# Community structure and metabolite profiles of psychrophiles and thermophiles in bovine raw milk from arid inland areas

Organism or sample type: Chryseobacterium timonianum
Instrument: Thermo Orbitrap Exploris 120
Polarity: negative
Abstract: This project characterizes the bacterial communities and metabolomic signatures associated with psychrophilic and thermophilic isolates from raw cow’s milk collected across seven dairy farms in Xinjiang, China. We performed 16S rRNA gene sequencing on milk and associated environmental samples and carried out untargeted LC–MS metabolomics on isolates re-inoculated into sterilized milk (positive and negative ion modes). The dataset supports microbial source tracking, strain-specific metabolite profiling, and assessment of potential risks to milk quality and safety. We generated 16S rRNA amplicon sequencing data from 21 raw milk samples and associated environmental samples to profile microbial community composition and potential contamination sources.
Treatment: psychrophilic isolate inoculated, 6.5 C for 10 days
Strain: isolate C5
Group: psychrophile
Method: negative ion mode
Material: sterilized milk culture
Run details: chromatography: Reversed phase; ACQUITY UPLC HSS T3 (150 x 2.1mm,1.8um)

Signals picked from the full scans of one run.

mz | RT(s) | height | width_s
395.9147 | 39 | 2.5e4 | 10
318.9367 | 39 | 2.1e4 | 7
180.9130 | 39 | 1.8e4 | 4
248.9007 | 39 | 1.7e4 | 4
200.0569 | 39 | 1.6e4 | 3
368.9188 | 39 | 1.6e4 | 5
190.0363 | 39 | 1.5e5 | 2
398.8057 | 39 | 1.1e5 | 2
160.0256 | 39 | 1.0e5 | 3
174.0414 | 39 | 9.3e4 | 3
204.0518 | 39 | 7.9e4 | 3
270.9260 | 39 | 7.3e4 | 3
395.8062 | 39 | 6.7e4 | 2
396.8050 | 39 | 6.2e4 | 2
186.0413 | 39 | 5.8e4 | 3
356.8821 | 39 | 4.8e4 | 3
214.8598 | 39 | 4.3e4 | 4
354.8817 | 39 | 4.2e4 | 3
397.8057 | 39 | 4.1e4 | 2
392.8072 | 39 | 4.1e4 | 2
373.8091 | 39 | 4.0e4 | 3
394.8686 | 39 | 3.9e4 | 4
353.8830 | 39 | 3.6e4 | 3
400.8081 | 39 | 3.2e4 | 2
218.9448 | 39 | 2.9e4 | 3
348.9033 | 39 | 2.6e4 | 2
355.8829 | 39 | 2.6e4 | 3
303.9772 | 39 | 2.5e4 | 2
374.8074 | 39 | 1.8e4 | 2
320.9908 | 39 | 1.8e4 | 3
152.9868 | 39 | 2.4e5 | 2
191.0202 | 39 | 8.5e4 | 3
332.0302 | 39 | 7.9e4 | 1
196.9236 | 39 | 7.8e4 | 1
311.8569 | 39 | 7.7e4 | 3
195.9925 | 39 | 7.1e4 | 2
333.9881 | 39 | 6.3e4 | 2
330.8425 | 39 | 5.9e4 | 2
197.8859 | 39 | 5.5e4 | 1
318.8279 | 39 | 5.0e4 | 2
317.8288 | 39 | 4.5e4 | 2
289.9617 | 39 | 4.2e4 | 2
264.0730 | 39 | 3.7e4 | 3
210.9925 | 39 | 3.6e4 | 3
314.8298 | 39 | 3.6e4 | 2
180.8833 | 39 | 3.5e4 | 2
176.0204 | 39 | 3.3e4 | 2
319.8288 | 39 | 2.9e4 | 2
336.8592 | 39 | 2.9e4 | 2
316.8275 | 39 | 2.8e4 | 2
226.9186 | 39 | 2.7e4 | 3
210.0086 | 39 | 2.6e4 | 2
207.9926 | 39 | 2.4e4 | 2
251.8681 | 39 | 2.4e4 | 1
273.9664 | 39 | 2.3e4 | 2
358.8847 | 39 | 2.2e4 | 3
274.8638 | 39 | 2.2e4 | 1
104.0357 | 39 | 2.2e4 | 2
336.8065 | 39 | 2.2e4 | 1
330.8071 | 39 | 1.9e4 | 2
414.7827 | 39 | 1.7e4 | 3
288.0041 | 39 | 1.7e4 | 1
245.9354 | 39 | 1.7e4 | 1
199.8515 | 39 | 1.7e4 | 4
370.0395 | 39 | 1.7e4 | 2
262.9031 | 39 | 1.6e4 | 1
182.9975 | 40 | 1.9e5 | 2
252.9154 | 40 | 1.9e5 | 2
154.9660 | 40 | 1.6e5 | 2
216.9099 | 40 | 1.1e5 | 2
275.8173 | 40 | 8.3e4 | 1
354.0620 | 40 | 8.2e4 | 2
320.8285 | 40 | 6.2e4 | 2
195.8603 | 40 | 5.9e4 | 2
292.8373 | 40 | 5.5e4 | 2
167.0026 | 40 | 4.9e4 | 2
260.8402 | 40 | 4.4e4 | 1
213.0082 | 40 | 4.1e4 | 2
198.9928 | 40 | 3.9e4 | 2
290.8407 | 40 | 3.8e4 | 2
184.9767 | 40 | 3.7e4 | 2
261.8361 | 40 | 3.4e4 | 1
248.0783 | 40 | 3.3e4 | 3
205.0358 | 40 | 3.2e4 | 3
278.8807 | 40 | 3.0e4 | 2
361.0454 | 40 | 2.9e4 | 2
322.8311 | 40 | 2.7e4 | 2
275.9459 | 40 | 2.7e4 | 2
163.0253 | 40 | 2.6e4 | 3
172.9322 | 40 | 2.5e4 | 2
212.8631 | 40 | 2.5e4 | 2
253.9150 | 40 | 2.2e4 | 2
210.8835 | 40 | 2.2e4 | 1
333.8059 | 40 | 2.2e4 | 2
254.9119 | 40 | 2.1e4 | 2
176.9340 | 40 | 2.1e4 | 2
276.8430 | 40 | 2.1e4 | 1
212.9813 | 40 | 2.1e4 | 2
348.0062 | 40 | 2.0e4 | 1
450.7913 | 40 | 2.0e4 | 2
161.0095 | 40 | 2.0e4 | 3
350.8081 | 40 | 1.8e4 | 1
260.9727 | 40 | 1.8e4 | 3
285.9670 | 40 | 1.7e4 | 2
332.8045 | 40 | 1.6e4 | 3
101.0248 | 40 | 1.2e5 | 2
172.9390 | 40 | 7.6e4 | 2
200.9868 | 40 | 6.0e4 | 3
232.0468 | 40 | 4.7e4 | 3
225.0085 | 40 | 4.6e4 | 3
180.9817 | 40 | 3.7e4 | 2
202.0362 | 40 | 3.6e4 | 3
350.8834 | 40 | 3.1e4 | 3
216.0518 | 40 | 2.8e4 | 4
227.0239 | 40 | 2.4e4 | 3
368.8976 | 40 | 2.4e4 | 3
243.0186 | 40 | 2.2e4 | 2
287.9827 | 40 | 2.0e4 | 3
352.8821 | 40 | 2.0e4 | 2
368.8182 | 40 | 2.0e4 | 2
282.9197 | 40 | 1.9e4 | 2
240.0190 | 40 | 1.9e4 | 3
227.9648 | 40 | 1.8e4 | 2
241.0030 | 40 | 1.8e4 | 3
246.9558 | 40 | 1.8e4 | 3
220.0470 | 40 | 1.6e4 | 2
312.8566 | 40 | 1.9e5 | 3
309.8568 | 40 | 1.2e5 | 3
310.8556 | 40 | 1.2e5 | 3
306.8578 | 40 | 1.2e5 | 3
372.8091 | 40 | 1.0e5 | 3
192.8947 | 40 | 8.3e4 | 1
308.8560 | 40 | 7.6e4 | 3
184.9589 | 40 | 7.4e4 | 2
209.0133 | 40 | 6.4e4 | 2
100.9339 | 40 | 4.6e4 | 42
171.9110 | 40 | 4.4e4 | 3
271.9911 | 40 | 3.9e4 | 2
189.0775 | 40 | 3.7e4 | 4
203.0566 | 40 | 3.5e4 | 3
317.8909 | 40 | 3.1e4 | 5
239.0238 | 40 | 3.1e4 | 4
244.9765 | 40 | 2.1e4 | 3
236.9886 | 40 | 1.9e4 | 4
286.9871 | 40 | 1.7e4 | 6
262.0577 | 40 | 1.6e4 | 2
223.0288 | 40 | 1.6e4 | 2
314.8579 | 41 | 7.3e4 | 3
175.0616 | 41 | 6.3e4 | 4
103.0041 | 41 | 4.8e4 | 3
356.0199 | 41 | 4.2e4 | 5
390.8338 | 41 | 4.0e4 | 2
388.8330 | 41 | 3.4e4 | 2
290.9822 | 41 | 3.3e4 | 4
387.8341 | 41 | 3.0e4 | 4
159.0667 | 41 | 2.8e4 | 5
246.0626 | 41 | 2.6e4 | 3
145.0147 | 41 | 2.5e4 | 5
217.0724 | 41 | 2.4e4 | 4
389.8341 | 41 | 1.9e4 | 4
243.0628 | 41 | 1.8e4 | 4
202.9154 | 41 | 1.7e4 | 2
230.0677 | 41 | 1.6e4 | 4
313.8560 | 41 | 1.6e4 | 2
147.0303 | 41 | 1.3e5 | 4
411.9251 | 41 | 2.9e4 | 5
384.8353 | 41 | 2.8e4 | 2
454.8358 | 41 | 2.6e4 | 2
370.8984 | 41 | 2.2e4 | 4
211.0287 | 41 | 2.1e4 | 3
392.8355 | 41 | 2.0e4 | 1
373.0081 | 41 | 2.0e4 | 4
201.0773 | 41 | 5.0e4 | 3
351.8599 | 41 | 2.8e4 | 2
198.0047 | 41 | 2.2e4 | 2
233.1037 | 41 | 2.1e4 | 3
273.0079 | 41 | 1.8e4 | 2
173.0823 | 41 | 1.6e5 | 3
350.8612 | 41 | 1.3e5 | 2
203.0930 | 41 | 5.6e4 | 4
288.9505 | 41 | 4.2e4 | 3
274.8907 | 41 | 3.9e4 | 2
218.9639 | 41 | 3.9e4 | 2
400.7637 | 41 | 3.8e4 | 2
398.7631 | 41 | 2.9e4 | 2
397.7641 | 41 | 2.4e4 | 2
288.9375 | 41 | 2.2e4 | 2
368.8713 | 41 | 1.9e4 | 1
396.7636 | 41 | 1.8e4 | 2
492.9023 | 41 | 1.6e4 | 2
428.8388 | 41 | 1.6e4 | 2
172.9584 | 42 | 1.8e5 | 2
101.0248 | 42 | 1.1e5 | 1
181.0146 | 42 | 5.8e4 | 4
318.8490 | 42 | 3.7e4 | 1
255.8810 | 42 | 2.5e4 | 3
316.8480 | 42 | 2.3e4 | 2
394.7651 | 42 | 2.0e4 | 2
315.8493 | 42 | 2.0e4 | 1
214.9498 | 42 | 1.9e4 | 2
